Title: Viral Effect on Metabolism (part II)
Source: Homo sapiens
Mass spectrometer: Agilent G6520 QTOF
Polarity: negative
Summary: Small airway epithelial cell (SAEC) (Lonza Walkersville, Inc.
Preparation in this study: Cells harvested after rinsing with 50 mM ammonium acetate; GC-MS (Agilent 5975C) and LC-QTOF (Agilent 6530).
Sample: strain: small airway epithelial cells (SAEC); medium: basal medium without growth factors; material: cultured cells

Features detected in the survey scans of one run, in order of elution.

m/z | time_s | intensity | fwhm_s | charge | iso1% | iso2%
637.345 | 903 | 1.0e3 | 31 | - | - | -
364.234 | 904 | 1.4e3 | 20 | - | - | -
471.262 | 904 | 1.1e3 | 38 | - | - | -
755.455 | 904 | 1.1e3 | 124 | - | - | -
263.100 | 904 | 1.0e3 | 24 | - | - | -
285.045 | 905 | 3.1e3 | 45 | 1 | 26 | -
489.277 | 905 | 3.0e3 | 42 | - | - | -
459.310 | 905 | 2.9e3 | 59 | - | - | -
166.021 | 905 | 1.5e3 | 11 | - | - | -
450.313 | 905 | 1.4e3 | 55 | - | - | -
591.336 | 905 | 1.3e3 | 86 | - | - | -
253.069 | 905 | 1.2e3 | 7 | - | - | -
364.119 | 905 | 1.1e3 | 12 | - | - | -
210.913 | 905 | 1.1e3 | 6 | - | - | -
565.317 | 905 | 1.1e3 | 11 | - | - | -
503.275 | 906 | 1.4e3 | 34 | - | - | -
347.209 | 906 | 1.4e3 | 21 | - | - | -
325.180 | 906 | 1.2e3 | 11 | - | - | -
260.880 | 906 | 1.2e3 | 14 | - | - | -
351.093 | 906 | 1.0e3 | 42 | - | - | -
968.000 | 907 | 2.6e3 | 11 | - | - | -
1030.012 | 907 | 2.3e3 | 53 | - | - | -
473.283 | 907 | 2.2e3 | 82 | - | - | -
195.038 | 907 | 1.1e3 | 7 | - | - | -
1062.019 | 907 | 1.1e3 | 84 | - | - | -
460.306 | 907 | 1.0e3 | 8 | - | - | -
285.099 | 908 | 3.3e3 | 151 | - | - | -
1176.233 | 908 | 3.0e3 | 9 | 1 | 40 | -
432.264 | 908 | 1.4e3 | 75 | - | - | -
445.274 | 908 | 1.1e3 | 12 | - | - | -
477.324 | 908 | 1.1e3 | 16 | - | - | -
255.023 | 908 | 1.0e3 | 20 | - | - | -
388.969 | 909 | 1.6e3 | 13 | - | - | -
281.247 | 909 | 1.1e3 | 31 | - | - | -
490.286 | 909 | 1.0e3 | 9 | - | - | -
514.299 | 911 | 2.0e3 | 39 | - | - | -
280.983 | 911 | 1.6e3 | 14 | - | - | -
365.233 | 911 | 1.5e3 | 19 | - | - | -
609.352 | 911 | 1.4e3 | 58 | - | - | -
413.127 | 911 | 1.2e3 | 11 | - | - | -
375.176 | 911 | 1.1e3 | 15 | - | - | -
339.031 | 911 | 1.1e3 | 20 | - | - | -
419.264 | 911 | 1.0e3 | 7 | - | - | -
209.069 | 912 | 1.8e3 | 37 | - | - | -
132.996 | 912 | 1.5e3 | 22 | - | - | -
260.107 | 912 | 1.3e3 | 8 | - | - | -
309.086 | 912 | 1.2e3 | 17 | - | - | -
195.034 | 912 | 1.1e3 | 22 | - | - | -
462.281 | 912 | 1.0e3 | 20 | - | - | -
338.085 | 913 | 2.5e3 | 9 | - | - | -
476.332 | 913 | 2.2e3 | 44 | - | - | -
515.287 | 913 | 1.6e3 | 39 | - | - | -
262.077 | 913 | 1.2e3 | 34 | - | - | -
517.280 | 913 | 1.2e3 | 44 | - | - | -
533.258 | 913 | 1.1e3 | 24 | - | - | -
488.285 | 914 | 1.6e3 | 13 | - | - | -
304.170 | 914 | 1.4e3 | 63 | - | - | -
334.142 | 914 | 1.3e3 | 40 | - | - | -
583.344 | 914 | 1.1e3 | 30 | - | - | -
418.251 | 914 | 1.1e3 | 58 | - | - | -
260.883 | 914 | 1.1e3 | 11 | - | - | -
375.181 | 914 | 1.0e3 | 30 | - | - | -
245.113 | 915 | 2.3e3 | 13 | - | - | -
196.994 | 915 | 1.7e3 | 42 | - | - | -
275.105 | 915 | 1.4e3 | 28 | - | - | -
188.901 | 915 | 1.3e3 | 18 | - | - | -
318.077 | 915 | 1.3e3 | 16 | - | - | -
217.087 | 915 | 1.3e3 | 7 | - | - | -
202.055 | 916 | 1.9e3 | 15 | - | - | -
210.914 | 916 | 1.6e3 | 10 | - | - | -
259.129 | 916 | 1.5e3 | 9 | - | - | -
274.053 | 916 | 1.5e3 | 25 | - | - | -
156.951 | 916 | 1.4e3 | 10 | - | - | -
188.938 | 917 | 1.9e3 | 65 | - | - | -
291.100 | 917 | 1.5e3 | 31 | - | - | -
475.299 | 917 | 1.5e3 | 32 | - | - | -
444.245 | 917 | 1.2e3 | 29 | - | - | -
663.355 | 917 | 1.1e3 | 10 | - | - | -
222.888 | 917 | 1.1e3 | 24 | - | - | -
366.988 | 918 | 2.5e3 | 11 | - | - | -
463.283 | 918 | 1.5e3 | 9 | - | - | -
263.110 | 918 | 1.5e3 | 7 | - | - | -
155.947 | 918 | 1.5e3 | 41 | - | - | -
271.016 | 918 | 1.5e3 | 20 | - | - | -
171.041 | 919 | 1.2e3 | 8 | - | - | -
255.029 | 919 | 1.0e3 | 9 | - | - | -
232.923 | 920 | 3.1e3 | 42 | 1 | 22 | -
351.012 | 920 | 2.5e3 | 11 | - | - | -
490.287 | 920 | 1.1e3 | 11 | - | - | -
203.065 | 921 | 1.8e3 | 14 | - | - | -
261.123 | 921 | 1.4e3 | 22 | - | - | -
261.075 | 921 | 1.3e3 | 6 | - | - | -
511.263 | 921 | 1.1e3 | 9 | - | - | -
364.236 | 921 | 1.1e3 | 34 | - | - | -
313.052 | 922 | 2.5e3 | 11 | - | - | -
174.956 | 922 | 1.8e3 | 37 | - | - | -
192.903 | 922 | 1.1e3 | 60 | - | - | -
275.103 | 923 | 1.2e3 | 9 | - | - | -
260.880 | 923 | 1.1e3 | 27 | - | - | -
274.102 | 923 | 1.0e3 | 14 | - | - | -
247.053 | 924 | 3.6e3 | 5 | - | - | -
232.009 | 924 | 3.6e3 | 8 | - | - | -
233.062 | 924 | 3.4e3 | 6 | - | - | -
247.985 | 924 | 3.1e3 | 9 | - | - | -
205.069 | 924 | 2.7e3 | 9 | - | - | -
293.114 | 924 | 1.9e3 | 11 | - | - | -
271.081 | 924 | 1.1e3 | 33 | - | - | -
192.066 | 924 | 1.1e3 | 9 | - | - | -
128.035 | 925 | 2.3e3 | 11 | - | - | -
170.045 | 925 | 1.6e3 | 8 | - | - | -
272.148 | 925 | 1.5e3 | 17 | - | - | -
96.970 | 925 | 1.4e3 | 12 | - | - | -
345.088 | 925 | 1.4e3 | 8 | - | - | -
263.106 | 925 | 1.2e3 | 5 | - | - | -
261.069 | 925 | 1.1e3 | 7 | - | - | -
192.019 | 925 | 1.1e3 | 10 | - | - | -
130.051 | 926 | 2.7e3 | 9 | - | - | -
144.066 | 926 | 2.5e3 | 11 | - | - | -
463.289 | 926 | 1.7e3 | 14 | 1 | 35 | -
253.216 | 926 | 1.3e3 | 21 | - | - | -
218.068 | 927 | 2.3e3 | 8 | - | - | -
78.959 | 927 | 2.3e3 | 10 | - | - | -
120.981 | 927 | 1.6e3 | 10 | - | - | -
191.055 | 927 | 1.6e3 | 11 | - | - | -
180.992 | 927 | 1.2e3 | 54 | - | - | -
238.978 | 928 | 3.4e3 | 16 | - | - | -
173.043 | 928 | 1.6e3 | 7 | - | - | -
211.056 | 928 | 1.5e3 | 10 | - | - | -
202.057 | 928 | 1.4e3 | 11 | - | - | -
145.052 | 928 | 1.2e3 | 13 | - | - | -
330.982 | 928 | 1.1e3 | 24 | - | - | -
156.948 | 928 | 1.1e3 | 17 | - | - | -
130.993 | 929 | 2.9e3 | 16 | - | - | -
173.079 | 929 | 1.4e3 | 11 | - | - | -
247.049 | 930 | 3.3e3 | 6 | - | - | -
209.071 | 930 | 1.6e3 | 8 | - | - | -
322.045 | 930 | 1.0e3 | 12 | - | - | -
258.921 | 931 | 1.8e3 | 104 | - | - | -
572.149 | 931 | 1.1e3 | 6 | - | - | -
362.102 | 931 | 1.0e3 | 9 | - | - | -
614.140 | 932 | 2.7e3 | 8 | 1 | 34 | -
187.097 | 932 | 2.0e3 | 14 | - | - | -
174.958 | 932 | 1.5e3 | 21 | - | - | -
651.096 | 933 | 1.7e3 | 11 | - | - | -
194.940 | 933 | 1.5e3 | 45 | - | - | -
635.120 | 934 | 1.6e3 | 12 | - | - | -
284.267 | 935 | 2.2e3 | 238 | - | - | -
176.982 | 935 | 1.3e3 | 15 | - | - | -
337.235 | 935 | 1.2e3 | 23 | - | - | -
365.241 | 935 | 1.2e3 | 5 | - | - | -
300.048 | 936 | 3.0e3 | 11 | - | - | -
152.046 | 936 | 3.0e3 | 13 | - | - | -
281.248 | 936 | 1.3e3 | 14 | - | - | -
241.217 | 936 | 1.2e3 | 143 | - | - | -
170.970 | 937 | 2.5e3 | 10 | - | - | -
247.055 | 937 | 2.4e3 | 14 | - | - | -
236.988 | 938 | 2.2e3 | 14 | - | - | -
136.984 | 938 | 1.6e3 | 9 | - | - | -
536.068 | 940 | 1.6e3 | 13 | - | - | -
68.051 | 940 | 1.5e3 | 11 | - | - | -
463.278 | 940 | 1.3e3 | 4 | - | - | -
211.998 | 940 | 1.1e3 | 8 | - | - | -
227.973 | 940 | 1.1e3 | 11 | - | - | -
190.019 | 941 | 1.9e3 | 12 | - | - | -
347.013 | 941 | 1.2e3 | 13 | - | - | -
280.988 | 941 | 1.2e3 | 31 | - | - | -
132.029 | 941 | 1.1e3 | 8 | - | - | -
192.955 | 941 | 1.1e3 | 8 | - | - | -
329.037 | 942 | 1.2e3 | 13 | - | - | -
378.098 | 943 | 1.3e3 | 17 | - | - | -
182.970 | 944 | 1.0e3 | 17 | - | - | -
302.532 | 946 | 2.5e3 | 11 | 2 | 27 | -
435.286 | 946 | 2.3e3 | 52 | - | - | -
487.282 | 946 | 1.2e3 | 12 | - | - | -
249.019 | 947 | 3.4e3 | 119 | - | - | -
666.009 | 947 | 3.1e3 | 10 | 1 | 18 | 17
263.039 | 947 | 1.6e3 | 15 | - | - | -
650.040 | 947 | 1.4e3 | 11 | - | - | -
681.987 | 947 | 1.3e3 | 9 | - | - | -
237.091 | 947 | 1.3e3 | 38 | - | - | -
253.218 | 947 | 1.0e3 | 15 | - | - | -
349.054 | 948 | 1.2e3 | 9 | - | - | -
563.067 | 949 | 1.4e3 | 9 | - | - | -
209.069 | 949 | 1.4e3 | 85 | - | - | -
784.148 | 950 | 2.0e3 | 13 | 1 | 44 | -
74.025 | 950 | 1.1e3 | 6 | - | - | -
138.978 | 951 | 3.1e3 | 20 | - | - | -
319.043 | 951 | 2.6e3 | 12 | - | - | -
172.003 | 951 | 1.3e3 | 8 | - | - | -
123.032 | 951 | 1.0e3 | 14 | - | - | -
531.091 | 952 | 2.2e3 | 11 | - | - | -
267.047 | 952 | 1.5e3 | 11 | - | - | -
287.023 | 952 | 1.2e3 | 9 | - | - | -
209.957 | 952 | 1.2e3 | 13 | - | - | -
624.984 | 953 | 3.7e3 | 14 | 1 | 26 | 18
193.983 | 953 | 2.4e3 | 14 | - | - | -
609.012 | 953 | 2.3e3 | 12 | - | - | -
525.072 | 953 | 2.2e3 | 10 | - | - | -
640.959 | 953 | 2.0e3 | 12 | - | - | -
282.025 | 953 | 1.8e3 | 5 | - | - | -
453.020 | 953 | 1.2e3 | 7 | - | - | -
547.052 | 953 | 1.1e3 | 8 | - | - | -
261.035 | 953 | 1.0e3 | 8 | - | - | -
343.019 | 953 | 1.0e3 | 10 | - | - | -
535.037 | 954 | 3.7e3 | 10 | - | - | -
519.051 | 954 | 1.1e3 | 8 | - | - | -
522.040 | 955 | 1.8e3 | 11 | - | - | -
323.027 | 955 | 1.4e3 | 11 | - | - | -
241.011 | 955 | 1.3e3 | 12 | - | - | -
78.959 | 955 | 1.2e3 | 14 | - | - | -
384.984 | 955 | 1.2e3 | 12 | - | - | -
869.048 | 955 | 1.1e3 | 8 | - | - | -
160.962 | 955 | 1.1e3 | 12 | - | - | -
171.066 | 956 | 2.8e3 | 14 | - | - | -
118.944 | 956 | 2.1e3 | 11 | - | - | -
101.024 | 956 | 1.8e3 | 21 | - | - | -
363.009 | 956 | 1.6e3 | 10 | - | - | -
174.955 | 956 | 1.5e3 | 31 | - | - | -
198.999 | 956 | 1.4e3 | 23 | - | - | -
356.990 | 956 | 1.4e3 | 9 | - | - | -
706.991 | 956 | 1.1e3 | 32 | - | - | -
198.953 | 956 | 1.0e3 | 32 | - | - | -
282.020 | 957 | 2.4e3 | 5 | - | - | -
344.986 | 957 | 1.2e3 | 19 | - | - | -
134.917 | 958 | 2.1e3 | 11 | - | - | -
192.901 | 958 | 1.1e3 | 8 | - | - | -
288.952 | 960 | 1.3e3 | 9 | - | - | -
188.976 | 960 | 1.0e3 | 15 | - | - | -
322.043 | 961 | 2.8e3 | 11 | - | - | -
232.921 | 961 | 2.2e3 | 20 | 1 | 22 | -
188.978 | 961 | 1.4e3 | 9 | - | - | -
463.032 | 961 | 1.3e3 | 8 | - | - | -
450.311 | 961 | 1.3e3 | 42 | - | - | -
276.222 | 961 | 1.2e3 | 65 | - | - | -
447.060 | 962 | 1.7e3 | 12 | - | - | -
463.037 | 962 | 1.3e3 | 13 | - | - | -
475.303 | 962 | 1.1e3 | 26 | - | - | -
391.246 | 963 | 1.1e3 | 14 | - | - | -
202.054 | 963 | 1.1e3 | 28 | - | - | -
285.043 | 964 | 1.6e3 | 27 | - | - | -
236.863 | 964 | 1.5e3 | 27 | - | - | -
463.285 | 964 | 1.2e3 | 14 | - | - | -
188.937 | 966 | 1.6e3 | 10 | - | - | -
258.921 | 966 | 1.6e3 | 17 | - | - | -
174.957 | 966 | 1.4e3 | 12 | - | - | -
461.292 | 966 | 1.3e3 | 21 | - | - | -
156.949 | 966 | 1.0e3 | 15 | - | - | -
489.275 | 967 | 1.7e3 | 15 | - | - | -
275.099 | 968 | 1.3e3 | 10 | - | - | -
364.237 | 968 | 1.2e3 | 37 | - | - | -
365.232 | 970 | 1.5e3 | 36 | - | - | -
180.989 | 970 | 1.0e3 | 44 | - | - | -
583.344 | 971 | 1.0e3 | 35 | - | - | -
338.065 | 973 | 1.7e3 | 10 | - | - | -
210.999 | 974 | 1.1e3 | 10 | - | - | -
361.070 | 974 | 1.0e3 | 10 | - | - | -
405.994 | 975 | 1.5e3 | 13 | - | - | -
693.116 | 975 | 1.4e3 | 9 | 1 | 33 | -
424.034 | 975 | 1.0e3 | 11 | - | - | -
134.047 | 976 | 2.1e3 | 10 | - | - | -
512.080 | 977 | 1.9e3 | 10 | - | - | -
534.062 | 977 | 1.6e3 | 10 | - | - | -
550.037 | 977 | 1.5e3 | 9 | - | - | -
203.978 | 977 | 1.1e3 | 15 | - | - | -
242.967 | 978 | 2.8e3 | 14 | - | - | -
226.993 | 979 | 1.5e3 | 13 | - | - | -
143.012 | 980 | 3.1e3 | 14 | - | - | -
258.933 | 980 | 2.1e3 | 10 | - | - | -
308.940 | 980 | 1.2e3 | 17 | - | - | -
324.913 | 980 | 1.1e3 | 15 | - | - | -
120.036 | 982 | 1.7e3 | 8 | - | - | -
463.282 | 988 | 1.5e3 | 17 | - | - | -
236.863 | 988 | 1.3e3 | 16 | - | - | -
423.275 | 988 | 1.1e3 | 96 | - | - | -
209.070 | 988 | 1.0e3 | 12 | - | - | -
589.074 | 989 | 1.5e3 | 11 | - | - | -
188.938 | 989 | 1.5e3 | 12 | - | - | -
375.177 | 989 | 1.1e3 | 69 | - | - | -
610.056 | 989 | 1.1e3 | 10 | - | - | -
626.040 | 990 | 1.8e3 | 10 | - | - | -
391.249 | 990 | 1.2e3 | 49 | - | - | -
285.043 | 992 | 1.6e3 | 16 | - | - | -
188.902 | 992 | 1.0e3 | 11 | - | - | -
489.271 | 993 | 1.8e3 | 26 | - | - | -
473.283 | 994 | 2.0e3 | 51 | - | - | -
609.353 | 994 | 1.2e3 | 48 | - | - | -
463.288 | 996 | 1.4e3 | 9 | - | - | -
247.057 | 997 | 1.8e3 | 21 | - | - | -
307.080 | 997 | 1.2e3 | 12 | - | - | -
276.224 | 997 | 1.0e3 | 20 | - | - | -
487.276 | 998 | 1.0e3 | 18 | - | - | -
232.920 | 999 | 2.6e3 | 18 | 1 | 15 | -
145.018 | 999 | 1.3e3 | 27 | - | - | -
272.868 | 1001 | 1.2e3 | 12 | - | - | -
196.927 | 1002 | 1.4e3 | 17 | - | - | -
176.935 | 1002 | 1.4e3 | 13 | - | - | -
295.000 | 1002 | 1.1e3 | 18 | - | - | -
133.002 | 1002 | 1.1e3 | 22 | - | - | -
118.952 | 1003 | 2.3e3 | 16 | - | - | -
216.927 | 1003 | 1.6e3 | 15 | - | - | -
236.874 | 1003 | 1.1e3 | 8 | - | - | -
291.031 | 1004 | 1.8e3 | 20 | - | - | -
134.926 | 1004 | 1.8e3 | 19 | - | - | -
96.970 | 1004 | 1.1e3 | 17 | - | - | -
531.272 | 1005 | 1.6e3 | 21 | 1 | 45 | -
505.259 | 1005 | 1.4e3 | 31 | - | - | -
310.974 | 1005 | 1.1e3 | 12 | - | - | -
181.011 | 1006 | 1.7e3 | 9 | - | - | -
272.872 | 1007 | 1.1e3 | 18 | - | - | -
137.025 | 1007 | 1.1e3 | 14 | - | - | -
671.080 | 1009 | 2.6e3 | 12 | 1 | 31 | 22
272.088 | 1009 | 1.6e3 | 9 | - | - | -
234.911 | 1009 | 1.6e3 | 16 | - | - | -
307.075 | 1010 | 1.9e3 | 45 | - | - | -
687.056 | 1010 | 1.0e3 | 11 | 1 | 46 | 35
655.107 | 1011 | 1.6e3 | 13 | 1 | 35 | -
339.038 | 1011 | 1.2e3 | 6 | - | - | -
461.288 | 1013 | 1.5e3 | 57 | - | - | -
489.277 | 1013 | 1.4e3 | 9 | - | - | -
130.993 | 1013 | 1.1e3 | 44 | - | - | -
237.091 | 1014 | 1.2e3 | 24 | - | - | -
209.071 | 1016 | 1.2e3 | 13 | - | - | -
475.292 | 1016 | 1.0e3 | 8 | - | - | -
533.257 | 1019 | 1.1e3 | 32 | - | - | -
489.269 | 1021 | 1.6e3 | 14 | - | - | -
241.217 | 1021 | 1.1e3 | 15 | - | - | -
565.322 | 1021 | 1.1e3 | 12 | - | - | -
363.050 | 1023 | 1.2e3 | 11 | - | - | -
400.006 | 1025 | 1.4e3 | 12 | - | - | -
475.300 | 1025 | 1.3e3 | 41 | - | - | -
463.283 | 1026 | 1.5e3 | 17 | - | - | -
336.895 | 1026 | 1.0e3 | 11 | - | - | -
186.997 | 1027 | 1.4e3 | 5 | - | - | -
325.017 | 1027 | 9.9e2 | 14 | - | - | -
384.030 | 1028 | 1.6e3 | 12 | - | - | -
318.264 | 1028 | 1.2e3 | 7 | - | - | -
188.938 | 1029 | 1.8e3 | 22 | - | - | -
275.105 | 1029 | 1.1e3 | 49 | - | - | -
194.907 | 1030 | 1.6e3 | 13 | - | - | -
116.928 | 1031 | 1.1e3 | 14 | - | - | -
130.995 | 1031 | 1.1e3 | 17 | - | - | -
476.335 | 1033 | 2.8e3 | 382 | - | - | -
418.253 | 1033 | 1.0e3 | 16 | - | - | -
167.024 | 1034 | 2.3e3 | 102 | - | - | -
365.228 | 1034 | 1.6e3 | 6 | - | - | -
202.053 | 1034 | 1.1e3 | 23 | - | - | -
261.071 | 1035 | 2.0e3 | 10 | - | - | -
229.046 | 1035 | 1.8e3 | 10 | - | - | -
269.040 | 1035 | 1.3e3 | 14 | - | - | -
599.378 | 1036 | 1.7e3 | 429 | - | - | -
156.948 | 1036 | 1.4e3 | 41 | - | - | -
318.261 | 1037 | 1.5e3 | 32 | - | - | -
209.068 | 1037 | 1.4e3 | 134 | - | - | -
463.287 | 1038 | 1.6e3 | 10 | - | - | -
236.862 | 1038 | 1.1e3 | 57 | - | - | -
303.083 | 1040 | 2.7e3 | 10 | - | - | -
261.067 | 1040 | 1.3e3 | 5 | - | - | -
194.937 | 1041 | 2.2e3 | 28 | - | - | -
755.457 | 1043 | 1.0e3 | 153 | 1 | 49 | -
473.282 | 1044 | 2.1e3 | 40 | 1 | 48 | -
328.057 | 1045 | 1.0e3 | 74 | - | - | -
230.995 | 1045 | 1.0e3 | 17 | - | - | -
463.280 | 1046 | 1.6e3 | 6 | - | - | -
235.181 | 1046 | 1.2e3 | 48 | - | - | -
347.040 | 1047 | 2.7e3 | 12 | 1 | 18 | -
342.034 | 1047 | 1.1e3 | 11 | - | - | -
253.070 | 1047 | 1.1e3 | 45 | - | - | -
286.070 | 1048 | 2.3e3 | 9 | - | - | -
609.352 | 1048 | 1.5e3 | 68 | - | - | -
474.280 | 1048 | 1.0e3 | 10 | - | - | -
326.059 | 1049 | 1.5e3 | 11 | - | - | -
304.167 | 1049 | 1.1e3 | 18 | - | - | -
255.023 | 1050 | 1.1e3 | 14 | - | - | -
188.902 | 1050 | 1.0e3 | 37 | - | - | -
188.938 | 1051 | 1.6e3 | 90 | - | - | -
347.211 | 1051 | 1.3e3 | 112 | - | - | -
297.201 | 1051 | 1.2e3 | 51 | - | - | -
343.070 | 1052 | 1.8e3 | 14 | - | - | -
210.913 | 1052 | 1.6e3 | 10 | - | - | -
115.076 | 1052 | 1.1e3 | 85 | - | - | -
205.053 | 1052 | 1.0e3 | 47 | - | - | -
489.276 | 1053 | 1.8e3 | 32 | - | - | -
463.287 | 1053 | 1.7e3 | 6 | - | - | -
325.020 | 1053 | 1.0e3 | 11 | - | - | -
461.289 | 1054 | 1.7e3 | 47 | - | - | -
450.313 | 1054 | 1.7e3 | 105 | - | - | -
132.999 | 1055 | 1.4e3 | 59 | - | - | -
271.081 | 1055 | 1.0e3 | 8 | - | - | -
156.947 | 1056 | 1.8e3 | 8 | - | - | -
487.281 | 1056 | 1.5e3 | 43 | - | - | -
409.278 | 1056 | 1.1e3 | 70 | - | - | -
337.233 | 1057 | 1.1e3 | 62 | - | - | -
423.273 | 1058 | 1.4e3 | 24 | - | - | -
227.204 | 1058 | 1.1e3 | 6 | - | - | -
241.217 | 1058 | 1.1e3 | 109 | - | - | -
459.313 | 1060 | 1.9e3 | 12 | - | - | -
489.269 | 1060 | 1.7e3 | 5 | - | - | -
375.178 | 1061 | 1.3e3 | 32 | - | - | -
156.953 | 1061 | 1.2e3 | 11 | - | - | -
336.898 | 1061 | 1.1e3 | 43 | - | - | -
